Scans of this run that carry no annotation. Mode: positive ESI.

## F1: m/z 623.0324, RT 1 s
393.968 24
413.977 20
415.977 18
455.987 20
475.993 27
477.990 43
540.006 100
541.007 13
558.015 36
623.031 99

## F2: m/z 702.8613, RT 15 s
158.959 25
169.986 13
216.919 35
226.948 100
232.892 18
234.885 7
237.967 8
305.960 10
362.913 8
644.016 7

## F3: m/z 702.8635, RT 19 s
158.962 21
226.948 100
227.954 4
294.937 4
362.924 10
430.914 4
644.016 2

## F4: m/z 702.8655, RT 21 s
135.000 7
150.970 3
158.960 27
176.065 5
226.947 100
294.931 7
294.981 6
362.901 6
430.879 3
644.011 14

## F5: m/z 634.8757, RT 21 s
134.996 11
158.925 4
158.959 39
176.060 6
184.980 4
216.893 4
226.949 100
227.946 6
242.922 4
270.971 4

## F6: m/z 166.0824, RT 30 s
103.048 100
104.051 7
118.064 6
120.074 98
121.084 15
124.076 4

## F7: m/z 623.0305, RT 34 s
331.953 14
393.969 22
415.972 15
455.990 17
475.989 25
477.990 41
540.003 100
541.003 13
558.013 29
623.033 91

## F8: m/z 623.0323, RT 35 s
393.969 28
413.980 17
415.964 20
455.986 17
475.995 19
477.988 39
540.006 100
541.007 15
558.012 32
623.029 90

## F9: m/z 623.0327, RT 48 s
331.954 11
393.970 23
413.973 16
415.970 16
455.985 20
475.991 28
477.986 42
540.005 100
558.018 37
623.032 86

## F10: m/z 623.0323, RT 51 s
331.955 13
393.971 23
413.974 14
455.982 15
475.994 23
477.988 34
540.006 100
541.012 15
558.017 33
623.032 77

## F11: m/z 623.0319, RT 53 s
331.951 19
393.970 24
413.977 21
415.970 19
455.988 25
475.993 27
477.988 49
540.006 100
558.019 40
623.031 92

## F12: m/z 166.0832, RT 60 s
95.055 5
102.020 4
102.040 6
103.048 93
120.075 100
121.083 12
139.122 4

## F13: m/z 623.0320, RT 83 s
393.968 25
413.978 15
415.967 14
455.989 24
475.995 26
477.989 38
540.007 100
541.009 14
558.020 33
623.032 84

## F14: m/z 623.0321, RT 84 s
393.969 23
413.975 19
415.971 17
455.986 18
475.992 23
477.990 36
540.005 100
541.009 13
558.016 34
623.033 98

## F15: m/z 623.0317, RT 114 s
331.954 13
393.968 26
413.975 20
415.970 14
455.983 21
475.996 23
477.987 44
540.006 100
558.015 30
623.031 96

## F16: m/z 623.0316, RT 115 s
331.952 17
393.970 29
413.974 16
415.970 14
455.986 21
475.994 26
477.988 40
540.005 100
558.019 34
623.032 88

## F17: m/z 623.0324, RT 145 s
331.955 15
393.967 25
413.974 16
415.972 19
455.987 19
475.992 25
477.989 41
540.007 100
558.018 31
623.032 96

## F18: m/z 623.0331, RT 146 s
393.969 27
413.977 15
415.974 18
455.986 23
475.993 24
477.988 43
540.006 100
541.008 14
558.018 35
623.032 87

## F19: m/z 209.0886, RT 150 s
103.048 24
107.035 4
117.058 3
120.076 100
121.080 16
161.074 3
167.986 4

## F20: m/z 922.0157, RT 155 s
253.051 4
301.008 6
301.070 100
301.122 4
302.037 4
302.072 23
303.073 11
528.146 4
571.107 4
922.010 26

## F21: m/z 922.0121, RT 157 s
279.081 6
301.068 100
302.071 21
303.055 9
352.064 4
470.111 4
922.015 34

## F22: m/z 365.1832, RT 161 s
136.071 34
164.068 100
182.080 32
227.098 13
241.093 17
259.106 11
269.086 17
287.106 13
301.117 20
347.127 21

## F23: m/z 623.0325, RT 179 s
393.968 25
413.973 15
415.972 16
455.987 19
475.997 22
477.990 46
540.007 100
541.012 14
558.016 35
623.030 98

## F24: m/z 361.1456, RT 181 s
213.099 22
226.072 34
227.117 27
229.093 26
240.087 25
241.091 100
242.100 20
255.112 99
256.114 33
283.105 57

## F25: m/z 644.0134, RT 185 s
164.017 4
164.036 5
164.065 32
182.078 100
183.085 9
184.091 4
253.074 4
345.134 13
369.130 4
644.014 5

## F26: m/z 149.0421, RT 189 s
133.009 100

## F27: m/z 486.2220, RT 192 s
169.057 8
180.101 10
212.095 6
258.088 6
327.133 8
345.142 100
346.135 20
347.145 6
408.179 11
468.194 11

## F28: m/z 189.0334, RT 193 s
117.066 4
133.010 11
151.022 11
157.829 4
167.052 30
169.033 100
170.035 11
176.044 4

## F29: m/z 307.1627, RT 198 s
120.077 6
122.059 7
126.087 6
136.072 76
138.088 51
152.063 8
164.067 100
165.070 18
166.079 6
182.068 4

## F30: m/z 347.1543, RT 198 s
133.058 7
174.051 6
199.079 9
204.060 100
205.060 20
228.087 7
242.114 6
256.100 8
328.079 6
347.156 67

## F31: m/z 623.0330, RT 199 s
331.953 13
393.969 20
413.980 17
415.973 13
455.985 21
475.994 23
477.989 33
540.007 100
558.013 35
623.031 97

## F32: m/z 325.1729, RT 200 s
136.070 52
152.055 10
153.067 10
164.068 100
165.070 16
174.090 4
182.073 14
228.092 4
233.031 11
251.045 9

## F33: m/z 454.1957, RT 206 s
227.116 14
239.092 10
241.072 15
255.111 100
256.116 15
283.104 17
301.084 12
301.120 12
319.143 17
418.179 15

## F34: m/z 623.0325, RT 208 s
331.953 16
393.969 28
413.974 17
415.971 14
455.988 25
475.994 28
477.988 42
540.007 100
558.016 34
623.032 97

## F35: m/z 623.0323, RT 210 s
393.970 23
413.976 13
415.973 14
455.985 19
475.995 21
477.988 40
540.006 100
541.007 10
558.018 32
623.031 87

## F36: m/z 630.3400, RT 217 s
126.017 48
220.060 41
236.056 100
238.072 63
248.096 54
251.176 47
315.229 35
389.241 35
495.268 38
516.288 34

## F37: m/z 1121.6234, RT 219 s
238.072 16
532.293 18
536.305 14
554.315 15
572.326 36
573.331 13
590.335 100
591.339 34
592.340 12
996.611 12

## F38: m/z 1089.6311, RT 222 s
238.072 33
462.265 48
480.276 29
502.296 58
520.307 61
538.318 57
556.328 92
557.334 31
574.339 100
575.342 34

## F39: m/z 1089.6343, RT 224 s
238.073 35
255.207 34
271.207 29
462.266 48
502.296 86
520.311 76
538.317 57
556.327 97
557.334 32
574.342 100

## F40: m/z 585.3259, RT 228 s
238.072 30
253.194 31
255.209 45
271.203 23
502.297 66
503.301 26
520.307 40
578.299 100
579.303 43
580.299 29

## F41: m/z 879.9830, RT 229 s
238.073 44
255.208 39
502.298 100
503.300 31
520.307 88
538.318 67
556.329 90
574.338 71
612.287 38
737.302 59

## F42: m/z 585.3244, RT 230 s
238.072 36
253.193 41
255.208 59
271.202 31
377.281 30
502.296 78
503.300 34
520.306 47
578.297 100
579.300 48

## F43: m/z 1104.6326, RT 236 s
238.074 34
255.208 25
271.203 23
395.292 24
502.297 75
520.307 72
538.320 56
556.328 82
574.340 100
575.343 32

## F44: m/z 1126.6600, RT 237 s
238.072 7
502.300 10
520.307 13
538.318 17
539.323 6
556.331 43
557.333 14
574.340 100
575.342 32
576.343 13

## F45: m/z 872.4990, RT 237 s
238.072 50
471.306 71
502.294 83
503.303 31
520.310 84
538.318 56
556.330 94
574.340 100
596.319 90
597.326 31

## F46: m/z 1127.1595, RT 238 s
238.072 8
502.297 12
520.308 14
538.320 17
539.320 5
556.330 39
557.332 14
574.340 100
575.342 32
576.344 11

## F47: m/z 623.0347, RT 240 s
331.954 14
393.969 24
413.976 14
415.972 14
455.987 18
475.992 24
477.988 38
540.007 100
558.018 32
623.033 89

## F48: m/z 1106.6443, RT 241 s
238.071 30
255.209 24
502.298 65
503.299 24
520.307 72
521.313 22
538.321 58
556.329 85
574.339 100
575.345 36

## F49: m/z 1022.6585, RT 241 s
238.075 45
255.209 59
266.106 27
502.289 100
503.302 34
520.312 67
538.324 53
556.329 73
557.335 26
574.340 60

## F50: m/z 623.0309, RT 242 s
393.968 25
413.975 16
415.972 17
455.985 23
475.991 26
477.989 44
540.006 100
541.006 15
558.016 38
623.030 97

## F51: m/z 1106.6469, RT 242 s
238.073 29
255.207 26
502.300 61
520.308 63
538.316 42
539.322 22
556.328 82
557.330 27
574.339 100
575.347 33

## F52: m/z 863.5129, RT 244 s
238.072 24
502.298 58
503.300 19
520.308 55
521.311 19
538.319 47
556.329 77
557.332 25
574.340 100
575.343 33

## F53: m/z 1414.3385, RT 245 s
538.319 8
556.328 25
557.332 9
574.341 100
575.343 33
576.342 13
1022.667 13
1023.664 8
1147.686 8
1148.683 8

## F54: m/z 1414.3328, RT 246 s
538.316 8
556.328 22
557.336 7
574.341 100
575.345 30
576.342 11
1022.670 15
1023.667 9
1147.682 10
1148.687 6

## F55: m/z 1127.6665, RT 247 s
238.071 7
502.298 16
520.310 18
538.321 21
539.325 8
556.329 48
557.334 17
574.342 100
575.342 38
576.339 14

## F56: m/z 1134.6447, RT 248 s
238.074 6
502.294 11
520.311 16
538.319 17
539.324 7
556.330 45
557.334 15
574.339 100
575.343 32
576.346 10

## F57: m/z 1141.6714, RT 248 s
238.073 6
502.298 14
520.308 17
538.319 20
556.329 45
557.335 5
574.339 100
575.344 12
576.342 3
1022.664 6

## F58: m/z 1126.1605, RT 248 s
238.072 8
502.297 11
520.306 16
538.318 16
539.322 6
556.328 39
557.332 12
574.341 100
575.342 30
576.342 11

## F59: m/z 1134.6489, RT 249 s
238.073 23
502.298 54
503.299 19
520.310 55
521.315 17
538.318 42
556.331 73
557.336 18
574.342 100
575.344 32

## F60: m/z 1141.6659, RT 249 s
238.071 5
502.298 14
520.309 20
538.319 21
556.330 46
557.331 5
574.339 100
575.344 15
576.344 4
1022.660 7

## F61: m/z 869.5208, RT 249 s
238.072 28
471.308 66
502.298 67
520.307 63
538.323 46
556.329 67
574.341 100
575.346 31
596.321 85
597.327 27

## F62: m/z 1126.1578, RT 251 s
238.073 5
502.297 11
520.312 18
521.310 6
538.320 17
556.331 42
557.333 15
574.340 100
575.346 31
576.342 11

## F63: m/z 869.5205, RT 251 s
238.072 22
471.307 61
502.301 61
520.309 64
538.318 45
556.328 65
574.342 90
575.342 27
596.323 100
597.324 29

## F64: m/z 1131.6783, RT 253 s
502.297 34
503.302 14
520.308 100
521.311 35
522.310 11
538.319 27
539.324 10
556.331 19
574.340 53
575.343 19

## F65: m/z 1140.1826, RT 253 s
502.300 12
520.308 58
521.311 21
538.320 24
539.323 9
556.329 15
574.340 100
575.344 35
576.341 12
596.321 12

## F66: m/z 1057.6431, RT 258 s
379.302 13
397.311 15
464.281 34
504.314 100
505.319 30
522.325 42
523.328 15
540.334 42
541.336 16
558.347 13

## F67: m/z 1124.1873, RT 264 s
504.312 43
522.325 39
540.334 100
541.339 34
556.327 29
558.345 72
559.350 25
574.340 67
575.343 21
580.328 34

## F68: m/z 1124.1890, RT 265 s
504.311 39
522.322 36
540.335 100
541.339 35
556.329 29
558.344 74
559.350 26
574.340 62
575.345 22
580.330 40

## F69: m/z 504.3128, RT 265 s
126.018 76
159.114 63
185.127 69
199.146 64
201.160 82
213.162 100
227.176 62
250.103 66
253.194 79
504.310 80

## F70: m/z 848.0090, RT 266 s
502.297 19
504.313 100
505.315 37
520.309 19
522.325 43
540.335 55
541.339 17
558.344 22
580.328 52
581.332 16

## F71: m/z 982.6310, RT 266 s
397.307 52
398.311 19
502.298 20
504.312 100
505.316 34
520.306 16
522.322 47
540.333 56
541.338 15
558.343 27

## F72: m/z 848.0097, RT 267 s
353.245 29
371.255 39
502.297 19
504.312 100
505.315 30
520.308 20
522.325 38
540.335 46
556.329 21
580.327 48

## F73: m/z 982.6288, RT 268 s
371.257 21
397.309 79
398.310 24
502.297 33
504.312 100
505.319 32
520.310 27
522.324 45
540.334 57
558.344 31

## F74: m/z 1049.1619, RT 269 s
502.301 18
504.313 52
520.305 34
522.323 38
538.320 30
540.335 100
541.340 27
556.331 41
558.344 65
559.351 22

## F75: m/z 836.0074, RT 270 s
248.091 23
502.298 72
503.301 21
504.313 95
505.316 32
520.307 100
521.311 37
522.321 41
538.319 36
540.334 37

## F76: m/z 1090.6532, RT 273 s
479.281 11
504.313 100
505.316 32
506.315 9
522.323 70
523.327 23
540.334 32
541.336 11
558.346 24
559.348 7

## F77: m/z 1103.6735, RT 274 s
504.313 77
505.316 26
522.324 100
523.327 31
524.325 11
540.335 81
541.338 26
542.336 8
558.344 75
559.349 25

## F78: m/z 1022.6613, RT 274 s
379.295 9
393.272 4
504.313 100
505.314 31
506.312 10
522.324 44
523.325 20
540.334 11
541.340 4
558.347 6

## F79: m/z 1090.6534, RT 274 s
479.282 6
504.313 100
505.317 32
506.316 9
522.324 65
523.327 21
524.326 6
540.334 23
541.339 7
558.345 12

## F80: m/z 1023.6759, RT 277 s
394.311 9
412.320 14
448.341 8
466.349 15
504.314 100
505.316 30
506.313 8
522.323 61
523.328 16
540.336 12

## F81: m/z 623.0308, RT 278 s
393.970 24
413.980 16
415.972 12
455.987 18
475.994 21
477.991 37
540.006 88
541.009 10
558.018 33
623.032 100

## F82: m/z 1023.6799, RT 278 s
379.295 10
394.308 7
412.320 8
466.351 9
504.311 100
505.317 31
506.311 10
522.323 76
523.329 24
540.336 13

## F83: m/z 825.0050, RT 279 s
379.297 9
479.281 10
504.313 100
505.317 35
506.316 11
522.324 98
523.328 30
524.324 9
540.336 19
558.348 7

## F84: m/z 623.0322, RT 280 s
393.969 18
413.976 14
415.972 15
455.987 19
475.992 22
477.989 35
540.006 93
541.008 12
558.016 32
623.032 100

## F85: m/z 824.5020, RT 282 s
379.298 10
399.325 7
461.274 8
479.279 12
504.314 100
505.318 30
522.323 97
523.326 30
524.319 10
540.335 16

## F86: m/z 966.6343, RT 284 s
379.299 13
380.304 4
504.313 100
505.316 33
506.315 10
522.324 68
523.326 23
524.319 8
540.337 7
558.349 3

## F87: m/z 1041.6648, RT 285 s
504.314 42
505.314 15
522.324 100
523.326 37
524.325 10
540.337 33
541.341 12
558.343 21
559.349 7
580.328 8

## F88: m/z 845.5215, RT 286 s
502.294 11
504.313 94
505.317 32
522.325 100
523.328 36
540.334 19
558.348 12
562.317 18
580.330 67
581.332 19

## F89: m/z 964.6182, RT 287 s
379.298 11
504.313 100
505.317 32
506.315 9
522.323 85
523.327 25
524.325 8
540.335 11
541.335 3
558.345 4

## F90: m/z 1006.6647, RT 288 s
379.296 10
380.301 4
504.313 100
505.314 31
506.320 9
522.323 79
523.327 25
524.331 8
540.333 7
558.345 3

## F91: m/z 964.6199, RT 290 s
379.297 12
380.301 4
504.312 100
505.318 35
506.320 10
522.325 73
523.327 26
524.333 7
540.335 8
558.347 3

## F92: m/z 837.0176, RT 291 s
379.298 8
504.313 99
505.316 33
506.314 9
522.323 100
523.325 32
524.326 10
540.333 16
541.335 6
558.348 6

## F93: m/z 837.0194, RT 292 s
379.298 8
504.313 100
505.316 34
506.313 10
522.324 95
523.325 33
524.324 9
540.333 14
541.336 5
558.347 4

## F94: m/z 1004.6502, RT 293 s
379.298 11
380.298 4
504.313 100
505.316 28
506.310 6
520.307 3
522.323 73
523.329 21
524.321 6
540.338 7

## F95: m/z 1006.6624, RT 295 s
379.297 11
471.310 14
504.312 100
505.316 26
506.316 9
522.324 64
523.326 23
540.331 8
580.330 10
596.304 12

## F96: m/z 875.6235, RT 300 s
253.193 34
255.208 38
271.203 31
355.261 74
373.272 51
395.291 88
411.287 100
412.291 31
413.302 85
429.297 48

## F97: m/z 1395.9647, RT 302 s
411.287 52
413.303 49
429.298 100
430.301 28
431.314 48
449.325 26
467.336 37
913.638 32
929.635 45
930.642 31

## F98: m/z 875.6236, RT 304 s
255.208 30
271.203 36
283.240 32
355.261 48
373.272 30
395.294 100
411.288 66
413.303 87
414.307 29
431.315 31

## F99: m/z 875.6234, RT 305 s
255.210 31
271.205 33
355.262 47
373.272 26
393.278 36
395.293 81
411.288 100
412.291 29
413.302 83
429.297 29

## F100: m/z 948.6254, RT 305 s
379.298 12
393.272 6
411.289 17
429.300 7
487.302 6
504.313 100
505.316 35
506.313 10
522.319 19
523.327 6

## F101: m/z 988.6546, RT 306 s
271.205 8
325.252 7
343.261 9
379.295 15
395.290 12
412.317 9
504.314 100
505.317 31
506.314 9
522.324 23

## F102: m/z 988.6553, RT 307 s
271.201 14
379.297 19
395.292 16
397.309 12
413.301 17
504.314 100
505.317 26
506.305 13
522.329 22
580.326 13

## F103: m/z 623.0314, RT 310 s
393.970 25
413.975 13
415.969 13
455.988 17
475.996 20
477.987 35
540.005 97
541.010 12
558.017 36
623.032 100

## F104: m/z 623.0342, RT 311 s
331.954 13
351.959 12
393.969 23
455.987 21
475.992 20
477.989 40
540.005 100
541.011 12
558.019 31
623.032 98

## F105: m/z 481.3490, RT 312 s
159.113 41
184.071 38
199.144 40
253.191 100
255.211 39
407.292 70
409.304 48
425.305 82
426.304 37
427.321 66

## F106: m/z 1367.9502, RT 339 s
413.303 9
466.352 10
471.306 88
472.310 25
897.646 15
898.649 19
899.654 8
919.628 100
920.631 61
921.633 19

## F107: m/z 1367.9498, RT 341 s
413.302 10
466.354 12
471.306 100
472.309 30
897.646 15
898.648 18
899.650 8
919.627 87
920.632 52
921.633 18

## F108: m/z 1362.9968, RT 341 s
395.290 19
413.304 48
431.312 19
466.351 62
467.355 19
471.305 79
897.645 100
898.649 60
899.654 19
919.628 63

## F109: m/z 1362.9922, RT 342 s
271.202 20
413.302 46
431.316 17
466.351 60
471.304 49
879.635 17
897.645 100
898.649 60
899.649 21
919.630 43

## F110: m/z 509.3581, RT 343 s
211.147 14
253.192 51
254.197 12
271.203 49
272.208 8
395.292 68
396.295 17
413.302 17
471.307 100
472.312 9

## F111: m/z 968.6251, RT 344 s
184.070 6
377.280 7
395.292 19
396.293 5
471.306 15
502.296 14
517.345 10
520.309 100
521.310 25
522.310 9

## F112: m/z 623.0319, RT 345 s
331.949 13
393.967 27
413.977 15
415.969 15
455.988 24
475.993 22
477.989 43
540.006 100
558.017 38
623.031 88

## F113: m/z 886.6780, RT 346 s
253.197 17
271.204 67
385.302 17
395.294 100
396.296 21
413.300 87
414.311 24
431.312 36
466.355 21
471.309 65

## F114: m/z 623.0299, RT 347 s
393.971 26
413.977 13
415.975 16
455.988 20
475.993 27
477.984 35
540.006 100
541.009 15
558.017 34
623.032 84

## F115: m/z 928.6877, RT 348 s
271.201 62
395.291 72
407.294 45
413.304 81
427.322 46
471.303 95
478.358 41
480.364 84
481.357 44
483.304 100

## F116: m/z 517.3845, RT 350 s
126.018 7
159.115 5
184.072 7
208.065 5
209.122 4
213.166 5
502.296 7
502.350 11
515.330 21
517.382 100

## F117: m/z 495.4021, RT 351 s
104.100 6
121.096 4
149.093 16
165.089 5
167.106 4
177.100 5
179.104 66
180.108 7
184.070 100
185.076 6

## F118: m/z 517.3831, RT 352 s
104.103 15
146.978 13
184.072 12
215.178 10
253.197 14
255.206 10
395.288 17
459.249 50
515.328 22
517.379 100

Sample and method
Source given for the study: animalia
MS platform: maXis
Preparation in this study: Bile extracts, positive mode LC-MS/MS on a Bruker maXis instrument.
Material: bile
Method: positive mode LC-MS/MS, maXis
Dataset: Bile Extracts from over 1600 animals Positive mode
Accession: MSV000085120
